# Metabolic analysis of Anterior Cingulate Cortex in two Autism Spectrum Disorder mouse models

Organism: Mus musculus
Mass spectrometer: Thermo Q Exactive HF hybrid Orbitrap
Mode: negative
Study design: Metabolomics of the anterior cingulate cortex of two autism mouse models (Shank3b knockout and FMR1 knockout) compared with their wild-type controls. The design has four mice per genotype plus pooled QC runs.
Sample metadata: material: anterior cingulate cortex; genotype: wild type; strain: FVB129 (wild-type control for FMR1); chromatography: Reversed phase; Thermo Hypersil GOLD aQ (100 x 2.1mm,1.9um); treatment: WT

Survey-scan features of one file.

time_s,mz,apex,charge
800,352.2498,2.5e5,1
800,304.0532,5.2e5,-
800,386.3284,3.6e5,-
800,381.1914,1.3e5,-
800,279.1972,1.1e5,-
801,285.2077,1.1e6,1
801,247.1708,1.7e5,-
801,415.2614,1.6e5,-
801,297.2077,1.2e5,-
801,115.9163,1.2e5,-
801,256.1925,1.1e5,-
801,341.1799,1.6e5,-
802,283.1380,2.0e5,-
802,516.2741,1.9e5,1
802,381.0741,1.4e5,-
802,369.1954,9.7e4,-
803,287.2234,9.4e5,1
803,341.2130,8.5e5,1
803,351.1854,1.4e5,-
803,540.2744,3.8e5,1
803,260.0458,7.3e5,-
803,335.2234,6.6e5,1
803,320.0614,3.2e5,-
803,220.1473,9.9e4,-
804,257.2127,1.3e5,-
804,286.0425,1.0e5,-
804,272.2319,1.7e5,-
805,267.1971,3.3e5,1
805,281.2128,1.5e5,-
805,293.2130,9.5e5,1
805,370.2604,2.0e5,-
805,401.3027,2.1e5,-
805,598.3471,1.6e5,1
805,116.9315,1.4e5,-
805,291.1973,1.0e5,-
806,381.0860,1.6e5,-
806,363.2546,1.1e5,-
807,276.2339,1.3e5,-
807,307.2286,1.4e5,-
808,115.9444,2.8e5,-
808,116.9525,1.3e5,-
808,255.1972,3.9e5,1
809,301.2180,4.5e5,1
809,332.0424,1.9e5,-
809,381.3531,1.7e5,-
809,230.1555,1.1e5,-
810,349.0564,1.6e5,-
810,391.2865,1.5e5,-
810,457.3195,1.5e5,-
811,307.0423,1.1e6,-
811,131.0140,6.5e5,-
811,288.0352,3.1e5,-
811,115.8994,2.7e5,-
811,115.9234,2.6e5,-
811,118.9272,2.6e5,-
811,289.0319,1.9e5,-
811,116.9313,1.7e5,-
811,116.9069,1.5e5,-
811,492.2743,1.4e5,-
811,419.2451,1.2e5,-
811,351.0495,1.1e5,-
811,333.2081,3.9e5,1
811,367.1627,2.5e5,-
811,293.1801,2.3e5,-
811,325.1493,2.2e5,-
811,115.9159,1.2e5,-
811,244.0280,1.2e5,-
812,291.1643,4.8e5,1
813,381.3483,2.1e5,-
813,357.2758,1.4e5,-
814,290.0309,1.1e5,-
814,429.2768,3.1e5,1
814,361.2058,1.7e5,-
814,363.1856,1.2e5,-
814,302.2909,1.3e5,-
815,348.2764,2.2e5,1
815,287.0387,2.2e5,-
815,116.9052,1.3e5,-
815,359.2233,9.9e4,-
815,381.3427,2.0e5,-
815,341.2514,1.1e5,-
816,223.1709,3.6e5,1
816,440.1930,1.9e5,-
816,257.2127,3.4e5,1
816,496.1114,3.1e5,1
816,396.1858,2.2e5,1
816,309.1749,2.2e5,-
816,116.9308,1.3e5,-
816,223.2073,1.2e5,-
816,279.2528,1.0e5,-
816,296.2601,1.2e6,1
816,283.2285,9.5e5,1
816,494.2903,2.4e5,1
816,365.2334,2.0e5,-
816,115.9258,1.4e5,-
816,340.2672,1.3e5,-
817,301.2180,3.4e5,-
817,363.2352,2.4e5,-
817,381.2371,1.8e5,-
817,419.1542,1.4e5,-
817,315.1973,1.3e5,-
817,596.3582,1.1e5,-
818,115.9252,1.6e5,-
819,267.1970,6.8e5,1
819,317.2130,5.8e5,1
819,221.1553,2.5e5,-
819,395.1539,1.3e5,-
820,471.3353,2.7e5,1
820,309.1539,2.6e5,-
821,321.2441,4.1e5,-
821,310.2395,3.5e5,-
821,115.8982,3.0e5,-
821,115.9230,2.9e5,-
821,381.0795,2.8e5,-
821,287.2236,2.8e5,-
821,150.0239,2.2e5,-
821,394.0194,1.7e5,-
821,264.0427,1.2e5,-
821,304.1990,1.1e5,-
822,211.1708,6.5e5,1
822,281.1741,6.1e5,-
822,363.0795,5.4e5,-
822,375.1330,4.1e5,-
822,553.2861,3.7e5,-
822,376.1306,3.6e5,-
822,299.2233,3.1e5,-
822,347.1516,2.8e5,-
822,299.0960,2.5e5,-
822,305.1957,2.1e5,-
822,235.1711,2.1e5,-
822,261.1883,1.8e5,-
822,381.0703,1.8e5,-
822,396.0165,1.4e5,-
822,357.2080,1.3e5,-
822,419.0822,1.0e5,-
822,196.0264,2.3e5,-
822,355.1956,1.3e5,-
822,192.0350,1.3e5,-
822,395.0850,9.9e4,-
823,372.2762,7.1e5,1
823,237.1866,3.3e5,-
823,115.9429,2.7e5,-
823,264.1974,1.2e5,-
823,400.3077,1.1e5,-
823,341.2129,1.0e5,-
823,220.0365,9.9e4,-
824,293.2130,3.3e5,-
824,323.1981,1.3e5,-
824,397.1698,1.3e5,-
824,478.2946,1.1e5,-
824,619.4446,9.9e4,-
825,255.1971,8.5e5,-
825,311.2235,6.2e5,1
825,285.2441,3.6e5,-
825,381.1914,3.3e5,-
825,393.1787,3.2e5,-
825,115.9446,2.6e5,-
825,115.9151,1.4e5,-
826,165.0413,1.1e6,-
826,149.0100,8.4e5,-
826,166.0410,1.2e5,-
826,440.1934,1.2e5,-
826,342.2654,1.2e5,-
826,357.2848,1.1e6,1
826,278.2494,7.1e5,1
826,313.1486,1.7e5,-
826,116.9315,9.9e4,-
826,335.1902,9.8e4,-
827,654.4213,3.2e5,1
827,115.8983,2.6e5,-
827,455.3037,1.8e5,-
827,820.3607,1.6e5,2
827,516.2742,1.4e5,-
828,343.2285,7.7e5,-
828,309.1748,2.6e5,-
828,297.0478,1.6e5,-
828,315.2547,2.3e5,-
828,640.4047,1.8e5,-
828,238.0378,1.6e5,-
828,540.3776,1.6e5,-
828,439.3434,1.2e5,-
828,389.2012,1.1e5,-
829,291.1971,1.3e5,-
830,429.2765,3.7e5,-
831,234.1505,3.0e5,-
831,381.3548,2.8e5,-
831,345.2441,2.5e5,-
831,358.2973,1.3e5,-
832,287.2233,2.6e5,-
832,540.2748,1.6e5,-
832,116.9525,1.0e5,-
833,307.1953,2.2e5,-
833,383.1393,1.0e5,-
833,538.2592,1.0e5,-
834,301.2180,3.6e5,-
834,237.1864,2.5e5,-
836,293.2129,7.1e5,1
836,381.3416,3.3e5,-
836,306.9077,1.6e5,-
836,323.2347,1.2e5,-
